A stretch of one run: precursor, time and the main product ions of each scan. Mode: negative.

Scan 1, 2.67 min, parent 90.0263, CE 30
mz,rel_int (%)
90.026,100
71.012,30
59.012,15
87.007,14
60.991,14

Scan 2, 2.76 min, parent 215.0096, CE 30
mz,rel_int (%)
215.010,100
177.903,2
59.012,1

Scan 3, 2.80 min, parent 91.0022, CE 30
mz,rel_int (%)
65.098,100

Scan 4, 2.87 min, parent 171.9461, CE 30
mz,rel_int (%)
154.946,100
115.920,81
171.946,72
130.086,23
99.924,22
74.023,8
131.081,8
111.080,8
127.075,6
144.045,5
85.028,5
116.919,4
90.017,4
55.074,3

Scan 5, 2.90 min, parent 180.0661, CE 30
mz,rel_int (%)
180.066,100
89.023,94
101.023,76
71.012,54
163.039,54
59.012,39
166.026,34
161.045,34
119.049,22
92.982,21
87.007,21
73.028,19
119.033,18
85.028,18
163.061,16
93.033,16
72.007,15
113.023,10

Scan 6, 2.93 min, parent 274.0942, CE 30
mz,rel_int (%)
89.023,100
274.094,79
116.927,56
177.903,53
117.928,31
193.051,27
232.083,9
194.054,8
178.902,7
118.925,7
158.978,6
202.072,6
71.012,3
255.878,3
58.028,2
154.050,2
100.039,2
142.050,2

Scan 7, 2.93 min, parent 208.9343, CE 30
mz,rel_int (%)
192.180,100
59.012,83
141.936,82
75.979,74
62.060,73

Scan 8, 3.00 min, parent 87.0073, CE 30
mz,rel_int (%)
87.007,100
59.012,10
59.984,2
79.068,2

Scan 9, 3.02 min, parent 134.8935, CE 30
mz,rel_int (%)
134.894,100
92.024,75
107.035,2
99.924,2
93.027,2

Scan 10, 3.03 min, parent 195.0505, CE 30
mz,rel_int (%)
176.895,100
177.892,14
195.051,11
116.927,10
129.018,6
75.007,5

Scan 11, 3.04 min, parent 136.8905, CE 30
mz,rel_int (%)
136.891,100
93.033,78
93.044,25
94.028,8
92.024,4
92.049,4
108.044,3
109.039,1
99.924,1
108.055,1
71.973,1
127.110,1

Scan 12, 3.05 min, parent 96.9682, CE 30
mz,rel_int (%)
78.958,100
96.968,24
68.013,1

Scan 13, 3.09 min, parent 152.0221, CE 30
mz,rel_int (%)
108.019,100
109.022,11
126.030,6
108.044,3
109.029,3

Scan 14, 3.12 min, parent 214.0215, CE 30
mz,rel_int (%)
61.987,100
151.025,77
177.902,49
130.087,12
99.924,9
158.111,9
74.023,7

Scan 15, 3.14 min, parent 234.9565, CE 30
mz,rel_int (%)
234.957,100
134.022,23
82.953,17
133.015,10
207.944,8
99.924,7
125.927,6
151.025,6
191.950,2
61.987,2
206.044,1
157.918,1
231.246,1

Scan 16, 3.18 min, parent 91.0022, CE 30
mz,rel_int (%)
84.937,100
82.874,97
56.900,78

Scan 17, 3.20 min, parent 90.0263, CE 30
mz,rel_int (%)
90.026,100
71.012,29
87.008,27
59.012,20
60.992,6

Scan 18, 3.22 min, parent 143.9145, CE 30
mz,rel_int (%)
99.924,100
143.915,14
100.925,9
100.075,6
74.023,5
101.059,4
57.033,4
127.039,3
115.919,2
71.012,2
102.054,2
85.028,2
100.039,2
83.049,1
126.054,1
73.028,1
114.892,1

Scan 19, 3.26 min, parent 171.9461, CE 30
mz,rel_int (%)
154.946,100
115.919,86
171.946,84
99.924,39
130.086,31
74.023,17
111.080,8
131.081,6
85.028,6
127.075,6
128.070,6
110.096,5
93.033,5
128.107,5

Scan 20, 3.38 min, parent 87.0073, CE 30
mz,rel_int (%)
87.007,100
59.012,10
65.670,2

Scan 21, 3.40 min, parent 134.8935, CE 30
mz,rel_int (%)
134.894,100
92.024,50
99.924,2
107.035,1
65.013,1

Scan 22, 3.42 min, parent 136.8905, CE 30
mz,rel_int (%)
136.891,100
93.033,72
93.044,17
94.028,5
108.044,5
92.049,4
92.024,1
95.024,1
109.040,1
99.924,1
109.028,1
94.037,1
65.997,1

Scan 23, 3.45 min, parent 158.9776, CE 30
mz,rel_int (%)
130.983,100
102.987,22
131.983,8
158.978,5
103.988,2
114.987,1
114.091,1
97.064,1
86.992,1

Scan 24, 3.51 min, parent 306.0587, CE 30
mz,rel_int (%)
61.987,100
267.074,15
135.029,4
242.997,2
105.925,2
139.102,2
58.929,2

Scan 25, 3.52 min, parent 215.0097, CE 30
mz,rel_int (%)
215.010,100
177.903,4
178.902,2
122.851,2

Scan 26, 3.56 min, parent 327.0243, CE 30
mz,rel_int (%)
82.953,100
213.957,3
317.694,2
149.046,2
247.970,1
148.820,1
111.019,1

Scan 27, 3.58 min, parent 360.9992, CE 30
mz,rel_int (%)
116.927,100
117.928,7
134.046,2
79.881,2
221.827,2
163.113,2
250.110,2
50.925,1
81.024,1

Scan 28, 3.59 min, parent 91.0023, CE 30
mz,rel_int (%)
74.039,100
79.025,88

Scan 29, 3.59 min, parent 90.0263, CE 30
mz,rel_int (%)
90.026,100
71.012,36
59.012,25
87.008,20
60.991,9

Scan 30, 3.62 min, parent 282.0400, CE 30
mz,rel_int (%)
150.041,100
243.063,48
200.056,25
111.019,24
110.024,12
244.066,9
112.022,4
201.058,3
153.030,3
245.068,3
152.035,2
111.897,2

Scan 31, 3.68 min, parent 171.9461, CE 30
mz,rel_int (%)
115.920,100
154.946,84
171.946,69
99.924,39
130.086,30
74.023,14
111.080,9
127.075,8
116.920,6
144.044,6
85.028,6
94.077,5
128.107,5
59.012,3

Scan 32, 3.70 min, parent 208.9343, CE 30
mz,rel_int (%)
89.022,100
163.061,92
172.958,85
66.033,66

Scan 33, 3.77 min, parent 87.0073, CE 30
mz,rel_int (%)
87.007,100
59.012,11
52.470,3
51.284,3
81.686,2
59.984,2

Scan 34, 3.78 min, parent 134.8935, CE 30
mz,rel_int (%)
134.894,100
92.024,72
99.924,2
107.035,2

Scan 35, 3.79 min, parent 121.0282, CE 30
mz,rel_int (%)
121.028,100
94.029,35
66.033,3
80.064,1

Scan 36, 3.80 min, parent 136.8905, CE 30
mz,rel_int (%)
136.891,100
93.033,97
93.044,30
92.049,7
108.044,5
94.029,4
101.923,1
66.033,1
92.024,1

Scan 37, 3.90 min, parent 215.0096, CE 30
mz,rel_int (%)
215.010,100
177.903,7
157.815,2

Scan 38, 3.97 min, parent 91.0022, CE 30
mz,rel_int (%)
50.501,100
71.615,80
64.188,78
70.539,77

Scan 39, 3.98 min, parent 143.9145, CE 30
mz,rel_int (%)
99.924,100
143.915,19
100.925,7
100.075,4
101.059,4
102.054,4
74.023,4
83.049,2
100.039,2
99.044,2
115.919,1
57.033,1
88.039,1
71.012,1
127.039,1
126.055,1

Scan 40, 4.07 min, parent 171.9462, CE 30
mz,rel_int (%)
171.946,100
154.946,98
115.919,94
99.924,37
130.086,32
111.080,11
127.076,7
74.023,6
116.920,5

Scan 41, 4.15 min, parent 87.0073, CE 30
mz,rel_int (%)
87.007,100
59.012,5
59.984,3
62.068,2

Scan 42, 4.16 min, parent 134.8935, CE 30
mz,rel_int (%)
134.894,100
92.024,69
107.035,3
99.924,2
65.013,1

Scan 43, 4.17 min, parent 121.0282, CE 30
mz,rel_int (%)
121.028,100
94.028,30
66.033,1
115.951,1
116.136,1
61.987,1
71.941,1
62.014,1
51.020,1

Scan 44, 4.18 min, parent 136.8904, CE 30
mz,rel_int (%)
136.891,100
93.033,93
93.044,24
94.028,6
92.049,5
108.044,2
95.024,2
109.039,2
94.037,1
129.903,1
99.924,1
64.915,1

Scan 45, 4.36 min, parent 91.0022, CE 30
mz,rel_int (%)
60.027,100
50.949,91

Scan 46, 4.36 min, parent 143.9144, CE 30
mz,rel_int (%)
99.924,100
143.914,20
100.925,9
100.075,5
74.023,4
101.060,3
102.055,3
83.049,3
88.039,2
85.028,2
115.919,1
71.048,1
71.012,1
100.039,1
127.039,1
57.033,1

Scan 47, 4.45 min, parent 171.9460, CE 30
mz,rel_int (%)
115.919,100
171.946,86
154.946,74
99.924,36
130.086,33
111.080,18
74.023,9
93.033,8
127.075,7
101.059,6
116.919,5
120.948,4
140.000,4
86.930,4

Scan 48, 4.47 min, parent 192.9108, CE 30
mz,rel_int (%)
192.911,100
174.900,15
178.026,10
90.932,8
149.060,3
129.018,3
177.015,2
147.029,2
102.947,2
168.807,2
90.113,2
106.009,2
78.978,2

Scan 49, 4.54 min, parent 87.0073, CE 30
mz,rel_int (%)
87.007,100
59.012,8
79.034,2

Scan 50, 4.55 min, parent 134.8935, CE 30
mz,rel_int (%)
134.893,100
92.024,77
65.013,2
99.924,2
107.035,2

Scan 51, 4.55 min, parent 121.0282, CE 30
mz,rel_int (%)
121.028,100
94.028,30
66.033,2

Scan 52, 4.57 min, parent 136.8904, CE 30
mz,rel_int (%)
93.033,100
136.891,93
93.044,28
94.028,9
92.049,6
99.924,2
108.044,2
67.028,1
92.024,1
95.024,1

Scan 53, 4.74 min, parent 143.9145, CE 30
mz,rel_int (%)
99.924,100
143.915,16
100.925,8
100.075,7
101.059,3
74.023,3
115.920,3
83.049,1
102.054,1
71.012,1

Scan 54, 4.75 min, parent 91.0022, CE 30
mz,rel_int (%)
69.048,100

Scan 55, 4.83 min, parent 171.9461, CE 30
mz,rel_int (%)
115.919,100
171.946,93
154.946,63
99.924,46
130.086,28
111.080,14
74.023,7
127.075,5
144.044,5
101.058,5
116.920,4
110.952,4
127.112,4
110.096,4

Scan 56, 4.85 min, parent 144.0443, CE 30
mz,rel_int (%)
99.924,100
144.044,32
100.925,13
100.075,4
101.059,4
83.049,4
102.054,3
127.038,2
57.033,2
74.023,1
115.919,1
71.012,1

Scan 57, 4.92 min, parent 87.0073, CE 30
mz,rel_int (%)
87.007,100
59.012,5
71.742,2
80.525,2
66.454,2
53.331,2

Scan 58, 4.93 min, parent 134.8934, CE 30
mz,rel_int (%)
134.893,100
92.024,72
107.035,3
99.924,2

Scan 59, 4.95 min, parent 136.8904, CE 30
mz,rel_int (%)
93.033,100
136.891,99
93.044,26
92.049,6
94.028,6
108.044,5
99.924,2
92.024,2
95.024,2
94.036,2
109.039,1

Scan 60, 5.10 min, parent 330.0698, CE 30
mz,rel_int (%)
61.987,100
209.004,1

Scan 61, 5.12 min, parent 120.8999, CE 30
mz,rel_int (%)
94.028,100
120.900,34
66.033,6
106.962,5
65.997,5

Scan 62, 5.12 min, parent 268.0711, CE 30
mz,rel_int (%)
135.030,100
136.034,10

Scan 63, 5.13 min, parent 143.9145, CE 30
mz,rel_int (%)
99.924,100
143.915,19
100.075,8
100.924,7
74.023,5
102.055,4
115.919,3
101.059,3
100.039,2
59.012,2
127.039,2
57.033,1
131.915,1
83.049,1

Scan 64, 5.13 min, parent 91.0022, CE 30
mz,rel_int (%)
83.049,100
54.084,93

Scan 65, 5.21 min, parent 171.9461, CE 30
mz,rel_int (%)
154.946,100
171.946,29
115.920,28
99.924,8
130.086,6
127.075,4
74.023,4
111.080,2
128.106,1
127.111,1
144.044,1
83.005,1

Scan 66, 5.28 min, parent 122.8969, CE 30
mz,rel_int (%)
94.028,100
95.013,30
66.033,15
95.032,6
122.897,4
94.979,3
67.028,2
116.101,2
95.894,2
61.987,2
74.914,2

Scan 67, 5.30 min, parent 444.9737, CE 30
mz,rel_int (%)
283.069,100
151.025,60
116.906,34
283.099,5
357.252,3
75.060,3
71.954,3

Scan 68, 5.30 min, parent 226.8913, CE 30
mz,rel_int (%)
181.072,100
158.978,28
130.982,24
183.139,15
215.758,13
165.129,13
120.900,12
111.018,12
93.044,12
136.104,12
218.201,11
63.991,10

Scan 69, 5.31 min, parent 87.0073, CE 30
mz,rel_int (%)
87.007,100
59.012,8
74.885,2

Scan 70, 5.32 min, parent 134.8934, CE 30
mz,rel_int (%)
134.893,100
92.024,88
107.035,3
65.013,2
92.049,2
93.027,2

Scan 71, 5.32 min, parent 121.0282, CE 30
mz,rel_int (%)
121.028,100
94.028,38
61.987,5
66.033,4

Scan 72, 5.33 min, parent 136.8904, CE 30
mz,rel_int (%)
93.033,100
136.891,75
93.044,32
94.028,10
92.049,5
108.044,5
109.003,2
109.028,2
108.055,1
99.924,1
94.036,1
119.024,1
66.033,1

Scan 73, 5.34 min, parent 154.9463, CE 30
mz,rel_int (%)
154.946,100
124.039,14
111.018,14
82.028,9
112.039,8
96.007,7
114.055,7
98.994,6

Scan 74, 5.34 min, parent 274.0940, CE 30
mz,rel_int (%)
89.023,100
274.094,88
177.902,51
202.072,6
232.082,4
148.948,4
116.927,4
142.050,4
166.948,3
149.000,3
103.897,3
83.869,3

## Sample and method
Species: Mus musculus
Acquired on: Thermo Q Exactive Orbitrap
Study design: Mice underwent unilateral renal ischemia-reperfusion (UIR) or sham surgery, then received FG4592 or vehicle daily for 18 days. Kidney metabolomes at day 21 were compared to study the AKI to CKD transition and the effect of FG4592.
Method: negative mode
Strain: C57BL/6
Material: kidney
Treatment: sham surgery
Time: day 21 after surgery
Study: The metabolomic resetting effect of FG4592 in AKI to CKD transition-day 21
